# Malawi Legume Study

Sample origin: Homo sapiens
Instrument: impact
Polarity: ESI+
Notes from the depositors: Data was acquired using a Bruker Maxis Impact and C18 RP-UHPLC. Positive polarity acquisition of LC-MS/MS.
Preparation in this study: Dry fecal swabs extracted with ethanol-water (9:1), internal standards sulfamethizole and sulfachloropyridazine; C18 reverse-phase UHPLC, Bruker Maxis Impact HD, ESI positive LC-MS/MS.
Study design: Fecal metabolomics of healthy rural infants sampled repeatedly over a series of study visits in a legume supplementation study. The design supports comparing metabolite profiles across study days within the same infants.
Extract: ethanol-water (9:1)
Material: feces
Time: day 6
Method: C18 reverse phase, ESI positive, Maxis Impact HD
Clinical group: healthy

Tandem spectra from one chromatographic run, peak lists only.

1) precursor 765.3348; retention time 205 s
{"mz": [174.0550, 343.1690, 385.1802, 519.1992, 520.2013, 521.2053, 641.2596, 642.2695, 763.3052, 765.3393], "y": [7, 20, 8, 100, 19, 6, 6, 7, 8, 57]}

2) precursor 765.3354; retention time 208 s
{"mz": [225.1375, 343.1659, 344.1715, 345.1652, 385.1764, 519.1989, 520.2043, 521.2126, 741.4731, 765.3394], "y": [8, 100, 16, 9, 16, 90, 31, 10, 9, 76]}

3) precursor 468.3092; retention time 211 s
{"mz": [110.0732, 113.0446, 147.0506, 156.0799, 194.1217, 305.0910, 344.1682, 422.2935, 466.3026, 468.3029], "y": [10, 8, 7, 22, 11, 8, 13, 8, 15, 100]}

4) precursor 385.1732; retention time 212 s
{"mz": [147.0394, 152.9942, 207.1484, 232.0592, 233.0614, 260.0833, 261.0999, 346.9913, 383.1619, 385.1745], "y": [13, 10, 10, 100, 29, 24, 48, 11, 34, 52]}

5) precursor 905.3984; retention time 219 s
{"mz": [138.0639, 167.0667, 199.0859, 454.0045, 475.1707, 596.5009, 597.2260, 764.8455, 819.9085, 905.3942], "y": [5, 5, 6, 7, 5, 6, 8, 6, 5, 100]}

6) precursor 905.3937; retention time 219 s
{"mz": [147.0449, 207.0685, 222.1062, 243.8332, 489.1930, 583.9922, 597.2233, 624.5882, 903.2264, 905.3958], "y": [3, 6, 3, 4, 3, 3, 8, 3, 4, 100]}

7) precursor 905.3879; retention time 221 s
{"mz": [204.0835, 207.0662, 434.4844, 537.6129, 540.6843, 621.2714, 683.2123, 702.6243, 826.0867, 905.3998], "y": [11, 10, 10, 11, 14, 9, 9, 10, 9, 100]}

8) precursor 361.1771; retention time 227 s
{"mz": [227.1191, 255.1145, 256.1169, 269.1244, 297.1254, 298.1204, 315.1360, 316.1388, 343.1646, 361.1747], "y": [12, 76, 20, 11, 100, 15, 76, 26, 20, 63]}

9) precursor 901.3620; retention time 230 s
{"mz": [177.0500, 201.0585, 259.1009, 343.1622, 499.1851, 591.2689, 642.9217, 706.4453, 899.3643, 901.3643], "y": [9, 8, 12, 10, 8, 8, 8, 10, 12, 100]}

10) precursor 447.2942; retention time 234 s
{"mz": [153.0974, 165.0936, 171.1015, 263.2005, 291.1971, 292.2001, 293.2105, 309.2138, 430.2292, 447.2917], "y": [20, 30, 14, 18, 62, 20, 17, 32, 21, 100]}

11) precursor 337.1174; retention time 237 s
{"mz": [212.0748, 225.1286, 236.0185, 281.1320, 287.0753, 298.1869, 306.9960, 309.0724, 329.1559, 331.2118], "y": [100, 41, 47, 43, 49, 91, 43, 52, 47, 56]}

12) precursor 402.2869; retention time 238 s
{"mz": [86.0684, 137.1216, 155.1429, 177.0264, 329.1239, 337.1960, 358.7224, 400.2614, 400.6829, 402.2867], "y": [10, 8, 13, 8, 8, 8, 8, 9, 9, 100]}

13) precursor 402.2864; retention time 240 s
{"mz": [95.0869, 155.1396, 181.1586, 194.1099, 200.1256, 248.2978, 323.1785, 329.8567, 351.2387, 402.2898], "y": [11, 11, 10, 6, 7, 9, 6, 7, 8, 100]}

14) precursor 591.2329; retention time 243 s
{"mz": [343.1679, 344.1740, 415.2055, 416.2188, 464.2216, 465.2368, 466.2286, 588.2919, 589.3063, 591.2380], "y": [100, 30, 35, 10, 14, 9, 13, 12, 56, 16]}

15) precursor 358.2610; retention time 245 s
{"mz": [81.0723, 108.0885, 134.9971, 137.1457, 146.0973, 180.0790, 315.9846, 323.0428, 356.2629, 358.2646], "y": [17, 9, 9, 12, 10, 10, 13, 10, 13, 100]}

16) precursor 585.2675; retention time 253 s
{"mz": [297.1263, 299.1369, 331.1614, 343.1684, 344.1648, 404.2043, 410.8119, 462.2063, 463.2086, 464.2117], "y": [25, 15, 19, 100, 23, 18, 15, 77, 68, 47]}

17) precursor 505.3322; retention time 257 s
{"mz": [116.0445, 136.9346, 259.0991, 320.1050, 331.2181, 357.1578, 361.2657, 465.1239, 470.7832, 505.3346], "y": [7, 7, 7, 7, 8, 7, 8, 8, 7, 100]}

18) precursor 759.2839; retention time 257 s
{"mz": [178.0697, 183.1201, 214.7636, 273.9089, 297.1256, 409.0908, 528.6632, 583.2618, 584.2550, 759.2775], "y": [12, 11, 11, 15, 100, 16, 12, 95, 22, 80]}

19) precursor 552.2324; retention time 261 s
{"mz": [251.0961, 395.2314, 413.2370, 431.2509, 449.2647, 493.1952, 494.2003, 511.2036, 529.2133, 530.2270], "y": [22, 58, 60, 55, 13, 36, 21, 66, 100, 19]}

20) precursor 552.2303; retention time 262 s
{"mz": [357.2850, 395.2285, 413.2375, 414.2400, 431.2487, 432.2578, 493.1953, 511.2081, 512.2097, 529.2173], "y": [13, 20, 56, 22, 38, 13, 17, 42, 22, 100]}

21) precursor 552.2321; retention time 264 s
{"mz": [395.2270, 413.2372, 414.2431, 431.2440, 493.1980, 494.1958, 511.2083, 529.2165, 530.2176, 531.2128], "y": [23, 43, 11, 15, 30, 11, 28, 100, 26, 19]}

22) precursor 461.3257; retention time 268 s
{"mz": [123.1184, 134.0170, 147.0750, 177.9366, 282.2054, 315.0077, 385.3043, 435.0155, 458.3203, 461.3231], "y": [10, 9, 10, 9, 9, 10, 9, 12, 9, 100]}

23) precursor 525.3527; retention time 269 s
{"mz": [149.1345, 165.0923, 341.3061, 430.3019, 438.2591, 461.2525, 478.2321, 478.2891, 489.2338, 525.3548], "y": [11, 12, 16, 11, 12, 12, 13, 11, 12, 100]}

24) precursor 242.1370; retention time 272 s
{"mz": [81.0718, 167.0434, 196.0987, 203.1030, 214.7569, 215.1196, 224.1287, 233.1291, 235.0880, 242.1371], "y": [12, 10, 16, 13, 10, 28, 58, 83, 12, 100]}

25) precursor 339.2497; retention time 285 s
{"mz": [201.0433, 209.0401, 239.0809, 253.0640, 282.0390, 329.1216, 330.1861, 337.1054, 337.2767, 339.2498], "y": [6, 7, 10, 7, 6, 10, 7, 41, 9, 100]}

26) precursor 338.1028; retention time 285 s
{"mz": [81.0698, 122.0602, 155.0359, 221.0161, 234.9405, 237.0277, 249.0130, 263.0726, 322.7188, 338.1066], "y": [26, 32, 26, 30, 34, 34, 26, 28, 30, 100]}

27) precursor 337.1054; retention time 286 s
{"mz": [132.9256, 154.9455, 188.9222, 209.9416, 255.1447, 263.1474, 305.0542, 333.2354, 335.2751, 337.1070], "y": [8, 9, 8, 14, 9, 8, 10, 8, 18, 100]}

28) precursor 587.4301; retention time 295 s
{"mz": [297.1252, 305.2103, 306.2132, 343.1649, 445.2076, 506.1639, 585.2644], "y": [3, 100, 18, 13, 4, 4, 4]}

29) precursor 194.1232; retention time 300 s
{"mz": [93.0287, 95.0499, 121.0278, 135.0464, 140.9560, 149.0615, 163.1121, 167.0688, 168.0704, 182.1004], "y": [20, 34, 16, 85, 20, 18, 20, 100, 16, 24]}

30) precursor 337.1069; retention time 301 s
{"mz": [126.0984, 158.9997, 167.1327, 209.0325, 212.9022, 220.0241, 278.1349, 291.1425, 293.0174, 337.1082], "y": [8, 7, 10, 7, 7, 8, 9, 9, 7, 100]}

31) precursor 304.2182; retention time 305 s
{"mz": [121.1084, 162.0982, 165.1078, 171.1031, 180.1105, 265.1541, 283.1587, 295.2143, 295.7125, 304.2179], "y": [5, 14, 3, 26, 21, 10, 5, 5, 4, 100]}

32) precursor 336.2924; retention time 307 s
{"mz": [174.8824, 195.0003, 240.2341, 252.9305, 283.2232, 291.1102, 292.9214, 301.2430, 314.2023, 327.0970], "y": [65, 77, 85, 72, 70, 85, 100, 70, 70, 82]}

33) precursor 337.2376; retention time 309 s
{"mz": [85.9995, 86.0944, 156.0727, 247.9364, 278.2630, 285.1670, 319.2787, 331.2144, 335.2178, 337.2364], "y": [8, 9, 7, 6, 8, 7, 6, 9, 11, 100]}

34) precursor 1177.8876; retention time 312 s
{"mz": [339.2703, 357.2800, 358.2833, 375.2914, 785.5931, 786.5958, 787.6021], "y": [3, 100, 25, 10, 36, 18, 5]}

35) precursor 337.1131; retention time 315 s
{"mz": [81.0326, 83.0877, 133.0721, 159.1192, 162.9251, 276.2840, 286.8969, 294.0991, 310.3205, 337.1095], "y": [6, 7, 8, 6, 6, 9, 12, 9, 7, 100]}

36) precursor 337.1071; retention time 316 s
{"mz": [172.9539, 175.1503, 181.0024, 253.0108, 272.1195, 286.0765, 291.9496, 326.1840, 331.1884, 337.1056], "y": [4, 4, 4, 5, 6, 7, 6, 5, 5, 100]}

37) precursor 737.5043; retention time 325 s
{"mz": [278.9935, 385.8840, 392.0880, 416.0271, 465.3030, 554.6819, 678.5105, 711.5859, 733.3373, 737.5040], "y": [2, 2, 2, 2, 3, 2, 3, 2, 2, 100]}

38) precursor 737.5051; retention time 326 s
{"mz": [174.9646, 184.0715, 347.2179, 407.1565, 411.2967, 489.6562, 495.0562, 602.1280, 712.2993, 737.5076], "y": [3, 4, 4, 4, 4, 3, 3, 3, 3, 100]}

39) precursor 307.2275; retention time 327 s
{"mz": [79.0566, 81.0701, 91.0549, 93.0704, 95.0870, 107.0873, 119.0858, 121.1029, 147.1186, 307.2252], "y": [33, 31, 41, 46, 47, 31, 21, 51, 27, 100]}

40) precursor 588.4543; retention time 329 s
{"mz": [124.0298, 171.1072, 214.1247, 304.2186, 304.7198, 307.2270, 308.2305, 446.3372, 446.8384, 447.3401], "y": [4, 5, 10, 29, 10, 100, 9, 43, 22, 8]}

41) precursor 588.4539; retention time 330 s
{"mz": [124.0298, 171.1064, 214.1226, 304.2180, 304.7201, 307.2268, 308.2301, 446.3359, 446.8387, 447.3401], "y": [3, 5, 10, 21, 10, 100, 8, 29, 22, 5]}

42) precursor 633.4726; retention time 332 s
{"mz": [307.2255, 308.2273, 309.2331, 347.1664, 347.2219, 348.2212, 349.2365, 350.1886, 350.2424, 539.0093], "y": [75, 14, 4, 5, 12, 6, 100, 4, 16, 5]}

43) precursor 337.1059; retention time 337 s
{"mz": [80.9559, 122.0572, 180.9595, 304.0575, 305.9570, 310.8365, 321.0837, 335.1928, 335.2229, 337.1072], "y": [9, 10, 9, 8, 7, 9, 7, 11, 10, 100]}

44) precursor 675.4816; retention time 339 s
{"mz": [349.2368, 350.2389, 351.2414], "y": [100, 23, 5]}

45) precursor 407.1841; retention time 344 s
{"mz": [84.0818, 140.1038, 166.9501, 215.0668, 318.1815, 339.2255, 341.0857, 351.7171, 357.0251, 407.1852], "y": [11, 20, 9, 7, 8, 19, 9, 8, 8, 100]}

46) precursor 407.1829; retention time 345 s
{"mz": [123.0822, 144.0527, 157.1069, 267.0310, 345.6577, 359.2687, 400.0101, 404.6639, 405.3008, 407.1862], "y": [5, 5, 5, 6, 5, 5, 5, 6, 6, 100]}

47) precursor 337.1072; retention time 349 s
{"mz": [95.0511, 126.0953, 256.0069, 260.8216, 269.0840, 277.1389, 318.0009, 318.1832, 332.3309, 337.1035], "y": [7, 6, 7, 6, 8, 6, 6, 10, 8, 100]}

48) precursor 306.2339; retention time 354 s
{"mz": [98.9766, 99.0231, 111.0220, 120.0267, 124.0308, 181.1197, 190.1249, 202.1235, 215.1324, 306.2345], "y": [11, 10, 13, 20, 19, 20, 12, 10, 59, 100]}

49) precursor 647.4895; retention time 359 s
{"mz": [207.0092, 243.0288, 317.0609, 321.2437, 322.2442, 335.1692, 349.2373, 350.2410, 351.2489, 353.1755], "y": [4, 4, 7, 75, 15, 8, 100, 21, 6, 11]}

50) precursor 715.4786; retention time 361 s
{"mz": [349.2371, 389.2324, 390.2349, 391.2375], "y": [10, 100, 22, 9]}

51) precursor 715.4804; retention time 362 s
{"mz": [349.2400, 389.2330, 390.1983, 390.2358, 391.2356, 407.0628], "y": [16, 100, 4, 26, 3, 3]}

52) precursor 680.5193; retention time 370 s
{"mz": [349.2374, 350.2397, 351.2532, 352.2564, 353.2627], "y": [22, 5, 100, 25, 4]}

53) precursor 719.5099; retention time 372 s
{"mz": [349.2362, 391.2479, 392.2521], "y": [28, 100, 17]}

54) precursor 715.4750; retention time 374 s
{"mz": [347.2199, 348.2241, 349.2470, 391.2456, 392.2475, 393.2530], "y": [53, 7, 3, 100, 24, 4]}

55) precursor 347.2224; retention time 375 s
{"mz": [125.0272, 149.1399, 190.0165, 207.1752, 251.1140, 277.1596, 314.7017, 315.7033, 345.2440, 347.2214], "y": [2, 4, 2, 2, 3, 3, 3, 3, 2, 100]}

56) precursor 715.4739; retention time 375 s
{"mz": [104.1072, 277.1254, 298.0701, 347.2202, 348.2214, 349.2305, 391.2451, 392.2488, 393.2599, 539.0850], "y": [8, 8, 5, 32, 9, 8, 100, 22, 11, 6]}

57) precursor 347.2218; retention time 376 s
{"mz": [79.0571, 81.0717, 147.0774, 195.1005, 207.0592, 230.0497, 252.9855, 311.1900, 328.1933, 347.2174], "y": [9, 10, 10, 10, 10, 10, 8, 9, 10, 100]}

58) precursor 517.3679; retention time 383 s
{"mz": [104.1072, 127.1091, 166.0659, 184.0750, 184.1147, 460.2498, 461.1035, 476.1471, 501.3122, 517.3720], "y": [16, 5, 4, 33, 4, 5, 4, 5, 4, 100]}

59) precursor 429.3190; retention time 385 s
{"mz": [101.0758, 184.0756, 239.9996, 267.2633, 335.1900, 345.2874, 357.2394, 426.3523, 427.3557, 429.3172], "y": [12, 13, 9, 8, 8, 8, 14, 18, 16, 100]}

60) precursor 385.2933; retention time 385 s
{"mz": [95.0859, 130.0523, 138.0555, 196.9123, 235.2539, 326.2466, 357.2348, 368.3643, 372.0515, 385.2916], "y": [6, 11, 6, 6, 10, 6, 6, 7, 6, 100]}

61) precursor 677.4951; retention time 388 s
{"mz": [184.0728, 349.2367, 350.2395, 351.2522, 352.2571], "y": [5, 46, 8, 100, 14]}

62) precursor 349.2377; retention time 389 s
{"mz": [98.9767, 116.9899, 125.0304, 192.1104, 201.9513, 261.1345, 273.1839, 303.1227, 337.0750, 349.2385], "y": [4, 2, 2, 4, 3, 3, 3, 2, 2, 100]}

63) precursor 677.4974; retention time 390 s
{"mz": [349.2373, 350.2397, 351.2524, 352.2560], "y": [17, 3, 100, 20]}

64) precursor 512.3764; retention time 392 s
{"mz": [142.0274, 184.0769, 202.1190, 348.2463, 348.7477, 349.2465, 368.7643, 369.3537, 510.3620, 512.3827], "y": [10, 6, 5, 100, 48, 9, 6, 6, 10, 5]}

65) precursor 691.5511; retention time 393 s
{"mz": [348.2470, 348.7501, 351.2530, 352.2562, 354.2629, 363.2890, 364.2958, 518.3948, 518.9066, 524.9282], "y": [4, 4, 100, 23, 10, 42, 6, 8, 6, 4]}

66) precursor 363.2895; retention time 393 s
{"mz": [106.0756, 160.0227, 184.0758, 305.0887, 321.2136, 333.2488, 341.1414, 360.1184, 360.7777, 363.2877], "y": [4, 4, 4, 4, 4, 4, 5, 4, 4, 100]}

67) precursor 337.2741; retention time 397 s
{"mz": [97.1044, 113.0118, 124.1184, 137.1256, 198.1491, 231.1447, 319.3147, 335.2769, 335.7386, 337.2732], "y": [1, 1, 1, 1, 1, 1, 1, 1, 2, 100]}

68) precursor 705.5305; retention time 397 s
{"mz": [184.0752, 331.2262, 337.2741, 391.2485, 392.2521], "y": [5, 4, 12, 100, 20]}

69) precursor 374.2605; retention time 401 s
{"mz": [107.0883, 112.0304, 131.0060, 149.0123, 195.1251, 197.1208, 243.1390, 263.2386, 337.2112, 374.2610], "y": [8, 17, 10, 11, 8, 9, 12, 9, 29, 100]}

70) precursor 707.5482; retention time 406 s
{"mz": [184.0754, 350.2576, 353.2690, 354.2715, 362.7623, 377.2693, 378.2706, 527.4036, 527.9007], "y": [7, 4, 44, 10, 3, 100, 21, 5, 5]}

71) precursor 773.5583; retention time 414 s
{"mz": [393.2654, 394.2669, 403.2850, 404.2893, 405.2947], "y": [100, 24, 77, 19, 5]}

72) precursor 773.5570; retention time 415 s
{"mz": [393.2627, 394.2666, 403.2840, 404.2889, 405.2960], "y": [100, 23, 82, 25, 4]}

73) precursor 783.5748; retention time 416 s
{"mz": [184.0728, 319.2086, 401.2677, 403.2831, 404.2879, 405.2977, 408.0594, 482.3274, 528.2227, 578.5533], "y": [36, 7, 7, 100, 31, 23, 5, 7, 6, 6]}

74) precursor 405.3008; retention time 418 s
{"mz": [97.0620, 118.0836, 163.1079, 227.1883, 239.2451, 331.2179, 359.3214, 386.2514, 403.2826, 405.2980], "y": [5, 6, 7, 6, 5, 10, 6, 6, 49, 100]}

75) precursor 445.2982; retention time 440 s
{"mz": [136.0435, 162.0327, 184.0406, 223.1219, 270.9477, 271.2047, 399.2628, 427.2629, 443.3394, 445.2938], "y": [8, 11, 8, 11, 11, 8, 11, 10, 14, 100]}

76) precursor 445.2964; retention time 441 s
{"mz": [80.0596, 97.0691, 117.9982, 131.0379, 199.0300, 267.2705, 306.9105, 416.4290, 443.3164, 445.2934], "y": [7, 5, 4, 4, 5, 4, 5, 6, 8, 100]}

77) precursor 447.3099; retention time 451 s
{"mz": [95.0855, 129.0767, 177.1722, 217.1845, 267.2189, 379.2823, 380.2889, 387.2759, 444.2716, 447.3098], "y": [5, 4, 7, 4, 4, 23, 6, 4, 7, 100]}

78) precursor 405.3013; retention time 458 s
{"mz": [77.9400, 109.1039, 154.0497, 163.1122, 184.0752, 186.0209, 254.1539, 339.2136, 357.2324, 405.3042], "y": [7, 10, 8, 8, 19, 10, 14, 10, 8, 100]}

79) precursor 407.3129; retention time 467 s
{"mz": [109.1069, 132.1032, 184.0762, 242.8085, 246.0349, 265.2726, 267.0835, 269.2299, 310.7136, 407.3103], "y": [7, 10, 15, 7, 8, 16, 6, 7, 8, 100]}

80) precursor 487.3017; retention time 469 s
{"mz": [115.0544, 119.0858, 130.0490, 159.0780, 247.2629, 313.2746, 399.9147, 421.2015, 485.3941, 487.3063], "y": [7, 5, 6, 6, 6, 7, 5, 6, 9, 100]}

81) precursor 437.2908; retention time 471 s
{"mz": [116.9721, 174.1442, 184.8887, 185.0959, 191.1115, 235.2508, 266.2802, 285.2494, 435.3313, 437.2867], "y": [9, 9, 11, 8, 9, 9, 15, 8, 9, 100]}

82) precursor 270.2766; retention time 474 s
{"mz": [80.9476, 86.9902, 138.1322, 184.8991, 258.1483, 266.9014, 270.2799], "y": [7, 5, 10, 4, 5, 4, 100]}

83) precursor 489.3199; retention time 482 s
{"mz": [148.9691, 149.0111, 190.9016, 302.8206, 310.1370, 315.2661, 396.4091, 448.9966, 487.3522, 489.3246], "y": [6, 8, 8, 6, 6, 9, 7, 6, 10, 100]}

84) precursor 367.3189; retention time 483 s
{"mz": [110.1034, 145.0995, 161.1307, 267.2753, 273.2481, 289.1260, 306.8486, 322.1002, 365.1412, 367.3172], "y": [7, 10, 6, 5, 6, 6, 6, 7, 21, 100]}

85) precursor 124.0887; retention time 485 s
{"mz": [83.0630, 116.9758, 124.0869], "y": [7, 5, 100]}

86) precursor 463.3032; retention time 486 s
{"mz": [107.0883, 113.1341, 200.1160, 265.1370, 314.3173, 403.2436, 403.2870, 435.2564, 461.2780, 463.3048], "y": [4, 4, 4, 4, 4, 4, 6, 5, 4, 100]}

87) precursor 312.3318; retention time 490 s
{"mz": [84.0850, 167.1780, 184.8914, 230.1381, 269.2979, 271.1622, 308.9029, 310.3066, 312.3312], "y": [11, 7, 13, 6, 6, 7, 10, 10, 100]}

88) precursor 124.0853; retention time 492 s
{"mz": [84.0692, 124.0871], "y": [5, 100]}

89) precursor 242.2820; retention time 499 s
{"mz": [85.1062, 127.1542, 147.1113, 200.9077, 228.8923, 242.2856], "y": [7, 8, 5, 5, 12, 100]}

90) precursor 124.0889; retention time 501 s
{"mz": [105.9489, 107.0610, 112.1270, 115.9655, 116.9723, 122.0855, 124.0872], "y": [2, 1, 3, 2, 3, 2, 100]}

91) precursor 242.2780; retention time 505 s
{"mz": [133.9717, 147.0927, 162.8967, 184.8947], "y": [100, 59, 76, 55]}

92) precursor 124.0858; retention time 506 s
{"mz": [84.0439, 115.9649, 120.9465, 124.0865], "y": [2, 2, 3, 100]}

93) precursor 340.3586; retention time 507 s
{"mz": [135.0025, 201.0484, 253.0754, 253.7876, 305.3228, 321.3250, 323.2573, 338.1073, 338.3482, 340.3560], "y": [9, 7, 7, 8, 7, 8, 8, 7, 15, 100]}

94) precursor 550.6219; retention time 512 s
{"mz": [105.8961, 282.2754, 284.8082, 285.9886, 296.2564, 296.3239, 298.2420, 298.3477, 384.7401, 550.6283], "y": [9, 8, 6, 6, 6, 8, 7, 7, 6, 100]}

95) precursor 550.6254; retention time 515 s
{"mz": [88.0423, 123.1167, 269.2416, 279.2444, 296.2646, 298.3552, 313.2891, 547.3120, 547.4996, 550.6288], "y": [4, 5, 5, 5, 5, 9, 5, 6, 4, 100]}

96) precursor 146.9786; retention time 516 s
{"mz": [87.0200, 118.9671, 119.9742, 121.9671, 123.9661, 133.9619, 146.9822], "y": [5, 7, 8, 17, 100, 12, 41]}

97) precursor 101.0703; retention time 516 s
{"mz": [83.0928, 97.9987, 101.0712], "y": [7, 3, 100]}

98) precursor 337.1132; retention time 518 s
{"mz": [121.0510, 200.9791, 251.1381, 258.8664, 261.2558], "y": [100, 81, 100, 68, 77]}

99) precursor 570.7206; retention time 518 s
{"mz": [200.9525, 225.1194, 282.2844, 300.2877, 312.3275, 352.8124, 568.3066, 568.5220, 568.5694, 570.7158], "y": [16, 10, 10, 31, 10, 10, 12, 14, 42, 100]}

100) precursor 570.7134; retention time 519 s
{"mz": [184.8840, 200.9499, 215.1442, 226.9518, 252.8793, 284.2944, 300.2919, 435.2303, 561.9191, 568.5641], "y": [51, 51, 40, 39, 57, 40, 56, 36, 40, 100]}

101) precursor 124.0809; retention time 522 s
{"mz": [79.0525, 83.0580, 84.0639, 97.9473, 107.0582, 115.9617, 116.9729], "y": [97, 83, 100, 72, 78, 50, 67]}

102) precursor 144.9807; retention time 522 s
{"mz": [121.9667, 123.9618, 131.9632, 144.9818], "y": [100, 10, 10, 20]}

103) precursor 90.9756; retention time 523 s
{"mz": [88.0019, 88.5061], "y": [100, 53]}

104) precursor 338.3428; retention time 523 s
{"mz": [148.0904, 153.1272, 184.0753, 203.8441, 205.0119, 221.0611, 255.1376, 282.8163, 317.1954, 321.3115], "y": [83, 66, 74, 86, 63, 49, 100, 57, 49, 57]}

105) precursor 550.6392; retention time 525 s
{"mz": [264.2660, 268.8101, 286.3096, 298.3501, 336.7960, 337.1912, 426.2683, 506.3615, 531.2902, 547.3827], "y": [59, 41, 39, 100, 49, 42, 54, 41, 42, 41]}

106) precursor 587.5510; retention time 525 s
{"mz": [80.9482, 190.8994, 193.0972, 248.8922, 351.7316, 352.7973, 472.7472, 520.9540, 585.4719, 587.5535], "y": [13, 12, 11, 8, 9, 11, 10, 9, 17, 100]}

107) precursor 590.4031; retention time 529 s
{"mz": [117.0917, 184.8841, 216.9232, 264.2795, 352.8020, 352.8960, 587.4222, 587.5492, 588.5538, 590.4048], "y": [6, 7, 5, 6, 10, 8, 7, 99, 64, 100]}

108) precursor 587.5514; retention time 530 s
{"mz": [158.9647, 226.9502, 242.9385, 248.8592, 284.8211, 325.2422, 346.7892, 352.8109, 585.4779, 587.5456], "y": [4, 10, 4, 5, 5, 8, 4, 4, 7, 100]}

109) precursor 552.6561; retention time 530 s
{"mz": [184.8914, 282.2784, 296.2689, 298.3474, 300.3593, 339.0296, 384.6875, 384.7362, 550.5391, 550.6277], "y": [3, 5, 4, 7, 5, 4, 4, 4, 5, 100]}

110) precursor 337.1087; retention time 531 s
{"mz": [90.9747, 167.0093, 175.0353, 252.8831, 269.0323, 277.1593, 297.1465, 319.1641, 320.2737, 321.3147], "y": [100, 96, 77, 85, 81, 88, 81, 81, 85, 100]}

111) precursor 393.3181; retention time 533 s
{"mz": [82.9459, 90.9786, 158.9639, 184.8894, 223.1370, 226.9505, 268.1810, 346.7768, 391.3213, 393.3150], "y": [5, 7, 10, 5, 6, 11, 13, 5, 6, 100]}

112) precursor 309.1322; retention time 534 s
{"mz": [81.0723, 107.0847, 209.8863, 250.2173, 251.2336, 252.1091, 262.8708, 293.2081, 309.1316], "y": [9, 7, 7, 5, 8, 5, 5, 5, 100]}

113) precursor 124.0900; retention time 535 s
{"mz": [82.9456, 84.0547, 115.9621, 124.0871], "y": [1, 1, 1, 100]}

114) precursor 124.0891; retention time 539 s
{"mz": [83.0611, 100.0043, 105.9563, 108.0590, 115.9638, 124.0876], "y": [2, 1, 1, 1, 1, 100]}

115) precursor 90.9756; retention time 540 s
{"mz": [88.0078], "y": [100]}

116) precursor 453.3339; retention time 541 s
{"mz": [90.9786, 120.9868, 158.9666, 187.0367, 235.0933, 252.8699, 284.8164, 285.8232, 302.8142, 453.3319], "y": [10, 8, 7, 59, 8, 8, 11, 7, 11, 100]}

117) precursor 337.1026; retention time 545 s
{"mz": [82.9475, 169.0328, 177.0875, 184.8914, 202.0126, 272.8836, 278.9700, 283.9275, 308.9566, 335.3297], "y": [61, 64, 61, 61, 71, 97, 100, 68, 71, 74]}

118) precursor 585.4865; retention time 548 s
{"mz": [80.9454, 90.9766, 140.0604, 158.9615, 184.9016, 190.9057, 284.8163, 582.3759, 582.8862, 585.4786], "y": [16, 9, 9, 9, 9, 8, 11, 24, 9, 100]}
